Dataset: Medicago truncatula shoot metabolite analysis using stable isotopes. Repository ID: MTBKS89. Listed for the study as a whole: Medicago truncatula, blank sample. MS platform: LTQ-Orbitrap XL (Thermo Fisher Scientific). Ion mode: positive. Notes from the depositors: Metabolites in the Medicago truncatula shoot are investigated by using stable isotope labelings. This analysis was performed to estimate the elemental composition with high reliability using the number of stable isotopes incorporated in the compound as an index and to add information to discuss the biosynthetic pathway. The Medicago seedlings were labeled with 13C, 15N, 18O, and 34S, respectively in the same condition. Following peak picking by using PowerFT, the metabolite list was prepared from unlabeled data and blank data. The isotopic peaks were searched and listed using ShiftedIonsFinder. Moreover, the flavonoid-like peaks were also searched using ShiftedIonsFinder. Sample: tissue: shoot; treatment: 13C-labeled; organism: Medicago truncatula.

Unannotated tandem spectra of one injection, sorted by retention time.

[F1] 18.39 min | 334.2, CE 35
108.1:2
132.0:2
193.2:2
238.5:5
239.1:23
256.3:2
257.0:12
271.3:3
274.1:2
281.1:15
289.2:6
290.3:3
298.3:11
299.1:100
304.3:3
305.4:3
311.3:2
316.2:16
317.3:4
319.2:3
325.1:8
327.9:4

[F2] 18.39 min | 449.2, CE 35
131.2:24
132.0:91
133.0:100
299.1:9
300.3:7
311.3:3
317.1:11
318.2:8
319.1:3
332.9:3
371.0:5
377.0:2
386.2:2
389.3:3
402.3:3
403.4:11
404.4:6
405.3:3
413.3:3
416.4:2
430.6:6
431.3:35
432.3:7
440.2:9
441.2:2

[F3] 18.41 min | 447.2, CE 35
130.1:4
131.1:34
132.0:100
133.0:89
299.1:5
300.1:3
316.3:7
317.1:13
318.2:9
385.2:2
402.3:2
403.2:5
429.4:5
430.3:6
431.3:7
432.3:2

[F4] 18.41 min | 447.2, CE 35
130.2:6
131.0:46
132.0:100
133.0:67
169.1:2
212.0:3
281.0:2
299.2:4
316.0:5
317.1:13
318.2:7
349.4:2
360.4:4
367.0:6
371.3:3
380.3:3
383.3:2
385.2:8
388.6:2
394.4:3
402.3:9
403.4:12
408.3:3
429.4:7
430.3:27
431.1:4
438.7:9
439.6:4

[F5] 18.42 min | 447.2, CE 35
130.0:18
131.0:69
132.0:100
133.0:43
168.2:4
279.1:3
298.3:6
299.3:3
304.4:2
306.7:3
315.2:6
316.1:13
317.1:10
318.1:3
326.5:4
327.2:5
335.0:3
366.2:3
380.0:4
382.0:4
384.2:3
398.8:2
401.1:16
402.3:10
428.3:11
429.2:31
438.2:3
439.0:2

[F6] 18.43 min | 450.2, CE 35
132.1:54
133.1:100
134.0:3
169.1:3
212.9:3
266.3:2
281.9:4
284.8:2
299.1:2
300.2:5
301.3:5
318.2:10
319.1:4
369.2:3
387.2:3
404.4:3
405.3:7
406.4:2
418.5:4
429.0:3
432.2:28
433.3:5
434.3:3
435.4:2
440.6:4
441.3:5

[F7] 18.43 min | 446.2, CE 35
129.0:9
130.1:31
131.1:92
132.0:100
133.1:30
209.2:5
265.3:6
280.3:7
297.3:9
315.2:11
316.2:12
317.2:5
325.3:6
326.2:10
327.2:5
335.2:10
365.4:5
381.0:8
399.4:10
400.2:21
401.3:22
402.3:8
410.4:10
424.7:5
428.1:76
429.2:11
436.7:16
437.6:10

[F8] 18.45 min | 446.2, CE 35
130.1:11
131.0:52
132.0:100
133.0:62
167.8:3
171.2:6
212.2:2
297.3:3
298.1:5
299.2:5
300.2:2
315.1:4
316.2:11
317.1:12
318.1:5
327.3:3
385.4:3
401.5:7
402.6:4
403.4:4
405.5:2
428.5:4
429.3:13
430.2:11
431.2:7

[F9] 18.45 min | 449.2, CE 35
131.1:23
132.1:100
133.1:93
212.2:4
297.2:6
299.2:5
300.2:6
317.1:13
318.3:12
360.3:3
369.4:3
386.2:3
389.2:3
396.8:3
403.4:11
404.4:13
405.2:5
413.1:3
414.1:4
417.6:3
421.0:3
425.3:3
431.1:48
431.8:4
432.5:4
433.6:4
439.7:19
440.7:3

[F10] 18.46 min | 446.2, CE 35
130.1:22
131.1:77
132.1:100
133.0:50
211.1:7
239.0:4
261.3:4
298.1:9
299.1:4
309.3:5
315.1:5
316.0:12
317.1:10
318.2:4
327.2:4
379.3:5
384.5:5
385.2:4
400.1:4
401.2:24
402.3:19
403.3:10
406.1:4
411.3:6
428.5:18
429.3:62
430.3:12
437.7:14

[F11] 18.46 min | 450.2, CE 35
132.0:54
133.1:100
169.1:5
277.9:3
283.8:4
300.2:7
309.8:4
317.4:3
318.2:14
341.9:4
365.0:3
368.1:4
369.4:3
382.2:5
387.3:7
390.5:4
392.1:3
401.0:3
403.4:4
404.3:6
405.3:20
406.2:7
414.0:4
420.3:3
431.6:11
432.2:53
433.4:15
440.9:17

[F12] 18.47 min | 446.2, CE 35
129.1:5
130.1:28
131.0:62
132.2:70
133.0:22
234.4:6
278.5:5
297.5:7
309.3:6
315.4:8
316.2:12
326.1:5
328.4:5
338.1:5
353.7:6
356.2:5
365.1:5
383.2:10
384.5:9
385.5:7
393.1:9
400.2:36
401.2:15
410.2:14
423.4:6
428.2:100
429.2:18
436.6:9

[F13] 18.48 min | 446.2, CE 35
130.1:9
131.0:45
132.0:100
133.0:67
171.2:11
298.2:5
315.1:6
316.1:6
317.1:8
318.1:5
384.1:5
385.3:9
387.2:4
401.2:8
402.2:13
403.2:12
404.3:5
405.5:4
412.2:5
417.5:4
427.3:4
428.6:9
429.4:24
430.3:21
431.2:18
432.1:4
437.7:5
438.5:6

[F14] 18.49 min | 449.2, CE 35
130.9:16
132.1:96
133.1:100
281.2:6
297.3:10
299.3:6
315.1:5
317.0:17
318.2:10
346.3:6
364.2:6
379.4:5
386.3:14
387.2:6
389.2:8
403.2:16
404.3:29
405.2:15
413.2:7
420.5:6
426.2:7
429.1:10
431.2:93
432.4:18
434.4:5
437.2:6
439.8:10
440.6:9

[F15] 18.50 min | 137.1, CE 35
81.0:5
90.0:100
91.0:4
95.0:6
109.0:3
119.0:5
120.0:6
125.1:3
127.9:3

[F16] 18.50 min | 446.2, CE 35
130.1:15
131.1:48
132.1:61
133.1:43
171.2:11
262.1:6
265.0:7
279.2:6
296.5:9
298.3:6
316.3:8
317.3:9
323.7:9
327.2:12
341.4:6
379.3:10
384.3:19
385.3:11
401.2:24
402.3:25
403.4:11
410.3:9
411.3:11
415.2:6
417.9:6
429.2:100
430.4:22
437.8:32

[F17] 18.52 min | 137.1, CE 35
81.0:6
89.0:30
90.0:100
91.1:12
95.0:7
109.0:3
115.2:4
116.1:2
117.1:3
118.0:4
119.0:11
120.1:9
124.7:2
126.1:4
127.3:3

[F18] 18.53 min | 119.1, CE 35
72.0:8
73.1:2
75.1:17
90.0:20
91.1:2
98.3:5
100.9:9
102.0:100
107.3:3
110.0:4
118.9:2

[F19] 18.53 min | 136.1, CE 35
89.0:100
90.0:38
91.1:2
107.3:2
115.2:7
118.1:10
119.1:22
123.9:5
124.5:2
126.6:3

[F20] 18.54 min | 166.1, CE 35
120.0:100
124.1:7
125.1:4
145.3:3
148.0:4
149.0:7
154.3:3
156.8:2

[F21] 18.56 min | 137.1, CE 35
81.0:7
89.0:32
90.0:100
91.0:11
95.0:7
108.1:2
109.1:5
115.3:4
116.2:2
117.2:5
118.0:4
119.0:12
120.0:10
124.1:2
126.1:3
127.6:3

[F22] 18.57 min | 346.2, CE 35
256.1:12
257.1:100
274.1:3
301.3:3
302.2:3
303.3:4
311.9:5
312.8:19
329.4:4
330.2:14
330.9:17
339.0:3

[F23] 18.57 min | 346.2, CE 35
255.1:10
256.0:100
285.2:2
301.2:8
310.8:3
311.7:22
328.1:2
329.1:12
329.9:16

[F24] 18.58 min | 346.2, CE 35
254.4:16
255.0:100
272.4:3
309.8:6
310.7:20
328.2:12
328.9:22

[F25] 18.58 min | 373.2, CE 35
173.1:7
224.2:4
239.2:6
256.2:7
257.1:22
273.3:6
286.2:24
287.2:9
294.9:5
311.2:4
312.4:6
313.2:4
314.5:4
318.5:4
329.3:20
330.3:19
331.3:10
334.1:7
339.5:13
340.1:30
342.4:5
343.4:6
346.5:9
352.6:10
356.6:34
357.3:100
358.0:93
366.1:30

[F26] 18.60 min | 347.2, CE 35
254.3:12
255.1:81
256.1:100
257.0:2
273.2:3
301.0:2
309.7:3
310.7:32
311.7:24
327.9:3
328.8:27
329.9:22

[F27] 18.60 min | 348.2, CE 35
256.2:33
257.1:100
274.0:5
311.9:10
312.8:22
329.4:5
330.4:14
331.1:16

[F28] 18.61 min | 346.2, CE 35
254.4:18
255.1:100
310.0:8
310.9:19
327.4:2
328.7:24

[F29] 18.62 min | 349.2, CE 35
230.2:3
256.4:3
257.2:39
258.0:100
274.3:2
275.2:12
292.5:5
293.2:6
303.1:5
304.1:11
305.2:7
312.7:12
313.8:24
320.5:5
330.7:15
331.7:42
339.6:4

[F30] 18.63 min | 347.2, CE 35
255.0:85
256.0:100
273.1:2
309.5:2
310.6:27
311.8:25
328.8:25
329.9:17

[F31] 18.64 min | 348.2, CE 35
256.2:42
257.0:100
274.1:3
292.2:2
303.3:2
311.5:5
312.6:25
319.5:2
329.2:4
330.0:10
330.8:21

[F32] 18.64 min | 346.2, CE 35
237.0:2
254.1:11
255.1:100
309.7:3
310.7:21
327.6:3
328.7:21

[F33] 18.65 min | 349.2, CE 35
230.2:3
255.9:3
257.1:28
258.1:100
275.2:6
292.5:3
293.3:3
302.2:2
303.1:4
304.2:8
305.2:3
312.0:4
313.0:10
313.8:21
320.9:7
330.4:7
331.1:13
331.8:27
340.4:3

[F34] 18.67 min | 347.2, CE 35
238.2:2
254.4:10
255.1:72
256.0:100
273.1:2
309.9:8
310.8:25
311.7:20
328.2:5
328.9:20
329.9:21

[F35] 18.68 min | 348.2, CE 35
256.0:19
257.0:100
274.2:3
311.1:3
312.5:23
329.2:3
329.8:2
330.8:25

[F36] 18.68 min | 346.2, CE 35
255.0:100
272.3:2
309.8:4
310.7:20
328.2:5
328.8:16

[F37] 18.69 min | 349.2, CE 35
257.5:61
258.2:100
275.1:9
285.5:2
292.6:3
293.4:2
303.2:5
304.4:6
305.3:4
312.8:11
313.7:28
317.3:2
320.1:2
321.2:3
330.5:6
331.2:24
332.0:31
340.5:3

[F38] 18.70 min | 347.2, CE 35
255.0:88
256.0:100
257.1:4
272.3:3
301.3:2
309.2:3
310.1:7
310.8:25
311.8:23
328.9:33
329.9:20
331.1:2

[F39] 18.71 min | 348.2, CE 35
256.3:18
257.0:100
274.0:3
285.1:3
302.2:3
303.3:4
311.9:7
312.8:23
329.8:8
330.7:29
339.3:3

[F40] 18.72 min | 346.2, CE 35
254.5:33
255.2:100
271.9:4
283.0:4
300.2:4
301.2:5
309.3:3
310.5:28
317.3:2
327.6:5
328.4:27
329.0:18
329.9:4
330.8:4
336.6:3
337.6:5

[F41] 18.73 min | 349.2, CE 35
187.1:4
188.1:4
189.2:4
209.2:3
230.2:3
234.2:6
257.4:24
258.0:100
275.2:8
286.1:3
292.9:5
298.7:4
302.4:5
303.2:8
304.2:8
305.1:3
306.2:3
308.0:3
313.3:22
314.0:10
317.4:4
321.2:4
326.5:6
329.1:7
331.3:64
332.2:21
339.9:10
340.9:4

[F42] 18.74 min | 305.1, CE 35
132.0:7
133.1:5
137.0:6
138.0:8
149.1:14
150.0:16
151.1:12
166.9:28
168.0:37
169.1:18
172.0:67
173.1:13
189.3:15
190.1:100
191.2:11
199.1:44
215.1:68
216.2:11
241.0:25
242.2:5
259.0:22
260.2:5
268.2:10
269.2:13
285.4:8
286.5:16
287.2:68
288.2:19

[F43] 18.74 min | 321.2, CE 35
167.9:3
191.1:5
209.2:2
294.8:3
304.6:4
305.8:100

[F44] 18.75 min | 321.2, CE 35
155.1:2
168.0:3
190.1:5
208.2:3
303.6:4
304.3:22
304.9:100
312.8:2

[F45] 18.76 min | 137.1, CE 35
81.1:4
90.0:100
91.1:4
95.1:6
109.1:3
118.9:4
120.1:6

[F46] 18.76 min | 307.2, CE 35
114.1:19
115.1:4
126.1:5
127.1:5
133.0:4
139.1:3
151.2:6
157.0:3
169.1:12
173.1:26
174.1:28
175.2:13
177.1:23
190.4:4
192.2:3
217.2:4
244.1:3
247.2:18
248.2:5
257.3:4
261.1:4
265.3:6
271.2:3
273.3:3
275.3:3
289.1:34
290.2:100
298.1:6

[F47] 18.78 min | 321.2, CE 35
155.1:2
168.0:5
169.1:3
189.1:2
190.1:4
191.2:3
208.2:2
209.1:3
277.0:3
304.4:24
305.1:100
306.1:93
307.1:5

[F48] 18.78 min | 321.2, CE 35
168.1:2
169.0:3
190.1:6
208.1:3
277.3:2
294.1:3
303.6:5
304.3:22
305.0:100

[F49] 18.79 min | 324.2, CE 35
151.2:2
157.1:2
169.0:7
188.1:2
189.2:5
190.2:4
191.2:3
208.3:2
209.2:3
238.1:5
255.3:3
264.0:3
271.0:3
277.2:2
278.2:2
279.1:5
282.3:3
283.1:2
288.5:2
289.3:2
295.4:3
296.1:5
304.5:2
306.3:53
307.1:100
315.1:6

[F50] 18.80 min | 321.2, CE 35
155.0:4
171.1:3
189.0:9
207.2:5
271.3:2
275.1:4
276.2:3
279.2:2
292.5:2
293.2:3
303.2:40
304.0:100

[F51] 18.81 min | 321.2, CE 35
155.2:2
168.1:5
169.2:4
189.2:3
190.1:4
191.2:4
208.1:3
209.1:3
277.2:4
278.1:2
303.7:3
304.5:28
305.1:100
306.0:98
307.1:4
315.3:2
